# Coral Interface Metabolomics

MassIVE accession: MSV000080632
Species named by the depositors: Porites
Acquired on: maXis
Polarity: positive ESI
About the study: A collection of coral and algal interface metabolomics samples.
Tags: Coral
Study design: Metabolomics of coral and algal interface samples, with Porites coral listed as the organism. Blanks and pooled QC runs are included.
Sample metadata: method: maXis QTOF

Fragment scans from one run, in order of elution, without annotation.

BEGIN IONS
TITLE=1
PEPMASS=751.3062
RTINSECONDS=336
83.0165 234
131.0174 101
176.8652 73
198.8962 81
263.1763 89
309.2004 93
335.0218 70
364.7772 66
380.7926 59
391.1022 70
396.7203 99
414.2520 61
416.7886 67
424.8832 66
435.9355 66
437.1931 999
438.1906 180
439.2041 67
470.8061 71
471.9066 84
497.1167 66
510.6503 80
519.1393 60
528.6761 73
529.0327 59
540.5527 83
571.3676 76
575.1324 90
591.3054 63
604.6585 61
608.7715 74
612.8197 66
649.3706 71
659.6639 76
685.0538 96
697.2775 71
END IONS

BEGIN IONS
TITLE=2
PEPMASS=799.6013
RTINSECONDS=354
91.9131 113
140.0722 119
159.0767 107
205.0178 102
270.8028 94
279.1123 102
306.0764 123
337.1026 94
343.1265 94
380.6879 127
386.6960 119
411.2887 143
412.3002 115
416.2757 115
424.7645 90
434.2935 102
452.2938 102
465.0956 133
513.3845 121
529.3831 225
530.3824 155
535.0991 90
546.2292 133
565.1176 109
572.6895 90
583.0014 92
596.9504 102
604.2530 129
624.8610 88
659.3118 102
698.7850 102
781.5797 100
785.9874 105
795.5405 111
797.5378 115
799.6112 999
END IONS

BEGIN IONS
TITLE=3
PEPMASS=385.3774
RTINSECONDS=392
81.0756 184
97.0976 134
107.0851 136
133.0619 89
145.0985 105
146.8818 120
148.8955 93
226.2179 99
232.0039 57
251.0145 73
271.1140 55
273.1438 83
281.2055 91
295.2028 93
307.1350 79
309.2253 97
310.3099 99
324.3277 999
325.3307 350
327.1085 111
329.1574 69
END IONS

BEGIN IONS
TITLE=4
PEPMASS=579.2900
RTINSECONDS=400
51.0175 86
98.9839 135
113.1294 129
167.8390 129
168.0786 129
171.0008 90
203.1464 86
212.9808 96
217.1202 155
239.7396 92
245.0815 92
261.1487 98
287.0960 110
301.1416 999
302.1403 268
303.1496 92
304.9750 90
319.3458 84
337.0990 121
340.2854 92
353.2707 88
371.1666 90
371.2065 102
373.1777 106
379.2349 125
398.2225 118
419.2513 445
420.2542 110
449.2509 112
461.1941 90
468.6908 84
485.2001 114
487.2779 106
503.3501 129
505.2876 94
519.0851 112
END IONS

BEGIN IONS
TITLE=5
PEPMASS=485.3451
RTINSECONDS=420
119.0860 92
137.0121 60
173.1342 52
200.1097 56
217.0504 61
217.1178 53
237.0209 84
238.9559 64
243.0634 45
255.1258 64
257.9308 99
266.2592 57
274.9046 42
275.9339 67
279.2359 57
282.1166 53
308.0278 86
308.3419 79
327.1196 54
329.7603 71
337.0998 76
337.1837 82
338.1152 68
355.0185 94
355.1459 64
366.0967 54
371.1609 65
383.0856 53
385.1661 79
392.2047 58
395.3051 49
408.2867 62
419.9652 77
438.1808 57
474.8401 68
485.3454 999
END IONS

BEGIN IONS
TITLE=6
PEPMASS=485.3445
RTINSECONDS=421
146.9806 45
151.0743 49
152.0116 28
173.0790 47
191.0060 44
191.0389 37
199.9969 57
202.2522 50
213.0071 45
223.0953 31
231.0088 47
239.2661 40
254.0470 41
271.0877 44
281.0588 43
283.1823 38
284.1700 39
287.0457 40
301.1686 25
306.8458 44
311.1578 24
313.2758 33
337.0993 37
338.1183 56
339.1060 46
342.4159 21
357.0135 44
357.0548 42
373.9426 34
390.2068 22
403.3486 25
409.2024 44
419.1828 36
419.7691 35
485.3449 999
END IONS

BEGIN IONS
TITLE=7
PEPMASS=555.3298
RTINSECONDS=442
81.0361 156
109.0273 124
112.9993 999
127.0388 111
131.0856 126
152.0064 143
163.0626 217
164.9286 98
167.0646 102
175.0273 132
177.9931 98
204.9323 148
236.1702 87
237.0997 93
240.0905 109
254.0751 100
255.0584 89
255.1046 111
257.0464 122
275.0516 493
290.8636 106
293.1395 100
309.1758 82
310.0607 82
311.3151 106
343.1772 100
347.1955 89
367.3023 102
379.2927 102
399.1629 82
402.1352 96
413.2046 93
425.3257 111
453.1818 85
535.2275 128
552.3367 148
END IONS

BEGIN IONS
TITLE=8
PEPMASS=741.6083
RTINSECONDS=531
144.1456 115
152.0408 88
187.0293 107
196.8717 90
201.1284 119
242.8831 109
253.9422 88
254.8268 86
256.8235 93
281.8329 93
286.8804 127
306.2886 97
312.2841 88
343.1848 101
352.8860 90
357.0657 107
365.1380 95
366.8251 129
367.1540 99
367.3116 90
380.3102 335
381.3212 97
382.3575 117
398.3216 101
413.7383 107
420.8894 107
429.1801 90
439.3851 199
439.4373 121
440.3962 101
481.8823 92
482.8914 93
499.6685 95
609.2719 95
739.4597 95
741.6169 999
END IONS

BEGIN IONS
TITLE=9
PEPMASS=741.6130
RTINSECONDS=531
116.0712 163
117.0726 89
124.0854 121
162.9994 108
176.1628 89
181.1606 80
196.0693 82
211.1514 89
220.2244 103
233.1497 86
242.8895 111
262.0426 89
265.1117 103
300.9304 103
304.0316 101
316.7792 144
332.7735 96
337.0991 111
367.3180 87
380.2693 110
380.3161 467
381.3154 147
384.7364 84
392.9051 86
396.9146 84
398.3139 87
425.7425 91
427.9005 87
439.3857 176
455.1097 82
535.8032 84
568.9330 87
577.3469 111
595.7322 103
720.4908 82
741.6129 999
END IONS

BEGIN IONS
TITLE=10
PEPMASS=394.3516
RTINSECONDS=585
104.0058 69
119.0732 87
134.0969 579
135.0993 200
148.1255 79
150.0770 75
156.1425 72
168.0354 93
176.0974 66
181.1077 100
190.1009 149
193.0200 62
196.8612 92
210.0212 74
210.1336 95
213.0947 95
214.1028 110
231.1030 95
241.1028 75
242.8375 67
244.1155 62
250.1183 67
251.0592 110
252.1818 61
268.9065 102
271.1630 93
282.2205 61
309.1666 69
319.0663 108
322.2545 236
323.2633 100
323.2879 113
324.2563 62
339.1435 59
373.0983 59
394.3471 999
END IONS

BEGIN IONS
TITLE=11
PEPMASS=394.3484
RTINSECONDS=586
79.0534 43
98.0778 43
133.0875 51
134.0977 393
135.1009 96
147.0484 35
149.9943 44
155.0688 27
157.0206 36
158.0210 48
167.0526 36
173.2103 31
179.0856 41
184.8831 33
186.1421 49
200.0818 28
208.7671 34
209.0745 32
239.0300 27
247.1281 36
250.1561 36
252.1723 47
253.1740 29
254.1396 43
285.1535 26
294.1320 31
312.2010 29
318.1651 36
322.2520 41
323.2585 38
324.2683 34
336.2030 39
337.1623 41
379.0737 44
382.1568 24
394.3475 999
END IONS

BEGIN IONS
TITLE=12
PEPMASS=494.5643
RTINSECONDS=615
80.9504 86
99.0882 113
106.9639 103
108.1101 110
123.0382 93
127.0347 77
135.0414 120
152.0093 108
165.9211 96
172.9877 96
173.1446 76
184.8924 157
188.0751 99
211.0968 106
230.0945 86
242.2830 79
255.0591 76
263.1254 74
267.2267 120
268.2904 84
271.3270 86
273.1441 79
276.8758 86
280.1335 88
284.0363 71
340.9869 72
357.1454 111
363.1738 83
371.1690 86
371.1996 103
376.7969 91
381.1078 79
413.2017 96
451.2090 98
477.2560 79
494.5656 999
END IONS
